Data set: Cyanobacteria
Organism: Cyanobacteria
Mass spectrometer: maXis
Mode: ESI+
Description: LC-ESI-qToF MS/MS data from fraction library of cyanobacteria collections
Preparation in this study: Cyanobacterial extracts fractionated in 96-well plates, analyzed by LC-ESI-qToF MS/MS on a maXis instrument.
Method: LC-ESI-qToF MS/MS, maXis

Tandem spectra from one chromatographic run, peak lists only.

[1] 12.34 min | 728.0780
(179.1193,0.03)
(219.1160,0.02)
(226.9505,0.03)
(249.1450,0.02)
(283.2141,0.02)
(286.2325,0.02)
(322.8641,0.02)
(352.2197,0.02)
(357.1437,0.02)
(396.2993,0.02)
(465.0175,0.02)
(491.4628,0.02)
(657.5701,0.02)
(663.5330,0.02)
(673.2762,0.02)
(685.4351,1.00)
(686.4362,0.55)
(687.4410,0.15)
(688.4399,0.07)
(698.0975,0.02)
(704.4396,0.02)
(719.7282,0.02)

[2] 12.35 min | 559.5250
(218.9150,0.29)
(226.9507,0.47)
(237.1632,0.26)
(276.2755,0.25)
(278.2900,0.27)
(279.1993,0.58)
(284.9919,0.29)
(286.9077,0.28)
(331.2558,0.26)
(352.8887,0.28)
(357.1364,0.25)
(492.5533,0.31)
(516.5981,0.32)
(539.5970,0.29)
(552.7662,0.28)
(555.4785,0.30)
(555.8910,0.26)
(556.4777,1.00)
(556.5339,0.31)
(557.3806,0.30)
(557.4777,0.89)
(557.5112,0.39)

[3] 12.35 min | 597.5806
(139.0727,0.16)
(158.9635,0.38)
(200.9557,0.15)
(222.1189,0.14)
(226.9532,1.00)
(227.9573,0.15)
(254.2887,0.14)
(255.2914,0.15)
(282.3118,0.20)
(312.3047,0.14)
(319.2258,0.26)
(320.2204,0.14)
(327.2229,0.16)
(329.2449,0.22)
(362.9247,0.22)
(404.0734,0.18)
(430.9056,0.16)
(449.7835,0.13)
(533.4785,0.15)
(561.8178,0.13)
(594.6558,0.17)
(595.3760,0.20)

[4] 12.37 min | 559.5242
(165.1630,0.32)
(216.9242,0.22)
(218.9246,0.23)
(226.9514,0.45)
(279.1926,0.47)
(282.3174,0.52)
(303.1492,0.26)
(315.7000,0.22)
(332.8546,0.22)
(352.9008,0.23)
(355.2961,0.32)
(421.8802,0.27)
(484.5049,0.30)
(490.4444,0.23)
(526.8282,0.28)
(537.4726,0.30)
(556.4022,0.22)
(556.4799,0.70)
(557.0735,0.24)
(557.4437,0.34)
(557.4925,1.00)
(557.5416,0.46)

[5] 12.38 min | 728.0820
(113.0259,0.03)
(158.9610,0.05)
(216.9232,0.05)
(217.1206,0.03)
(226.9502,0.05)
(255.2086,0.03)
(294.9394,0.03)
(426.3263,0.04)
(485.3856,0.03)
(544.9160,0.03)
(548.4377,0.03)
(592.8250,0.03)
(681.0016,0.03)
(685.4351,1.00)
(685.5571,0.03)
(686.4374,0.55)
(686.5876,0.03)
(687.4400,0.20)
(690.4587,0.03)
(725.5881,0.03)
(725.6509,0.03)
(725.7409,0.03)

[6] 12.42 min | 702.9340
(119.8684,0.06)
(158.9641,0.60)
(175.1155,0.05)
(216.9182,0.05)
(226.9517,0.82)
(227.9536,0.07)
(251.1467,0.05)
(294.9431,0.08)
(295.9450,0.11)
(362.9255,0.41)
(430.9144,1.00)
(431.9171,0.15)
(432.9293,0.06)
(498.9050,0.25)
(512.3768,0.06)
(566.8873,0.22)
(567.9006,0.06)
(634.8876,0.14)
(699.4957,0.08)
(699.9895,0.07)
(700.6224,0.06)
(701.3895,0.12)

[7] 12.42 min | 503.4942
(134.8880,0.44)
(184.8934,0.35)
(226.9554,0.39)
(227.1168,0.31)
(227.1918,0.39)
(228.9570,0.33)
(230.9290,0.47)
(263.1238,0.33)
(302.1732,0.32)
(353.0308,0.35)
(406.3966,0.29)
(416.4258,0.30)
(420.7695,0.30)
(432.8425,0.32)
(439.1524,0.43)
(458.8126,0.28)
(500.5237,0.32)
(501.2334,0.36)
(501.3377,1.00)
(501.4250,0.30)
(501.4559,0.29)
(501.4872,0.50)

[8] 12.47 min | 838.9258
(158.9650,0.24)
(177.1452,0.07)
(209.0164,0.05)
(226.9516,1.00)
(227.9547,0.10)
(242.9311,0.06)
(294.9415,0.16)
(303.2688,0.05)
(362.9252,0.23)
(430.9117,0.11)
(498.8971,0.15)
(499.8935,0.05)
(554.8889,0.05)
(566.8839,0.42)
(567.8907,0.09)
(634.8726,0.17)
(686.4297,0.05)
(702.8636,0.46)
(703.8568,0.11)
(712.8069,0.05)
(770.9321,0.13)
(795.6460,0.06)

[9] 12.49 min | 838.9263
(158.9621,0.14)
(226.9504,1.00)
(227.9493,0.09)
(228.9548,0.06)
(275.1587,0.08)
(294.9417,0.11)
(362.9249,0.35)
(430.9122,0.24)
(447.9248,0.06)
(454.9257,0.06)
(466.5233,0.06)
(498.8997,0.14)
(503.4367,0.09)
(566.8894,0.29)
(567.8879,0.07)
(581.4242,0.06)
(634.8773,0.27)
(635.8947,0.08)
(700.6406,0.06)
(702.8636,0.21)
(703.8555,0.11)
(770.8488,0.18)
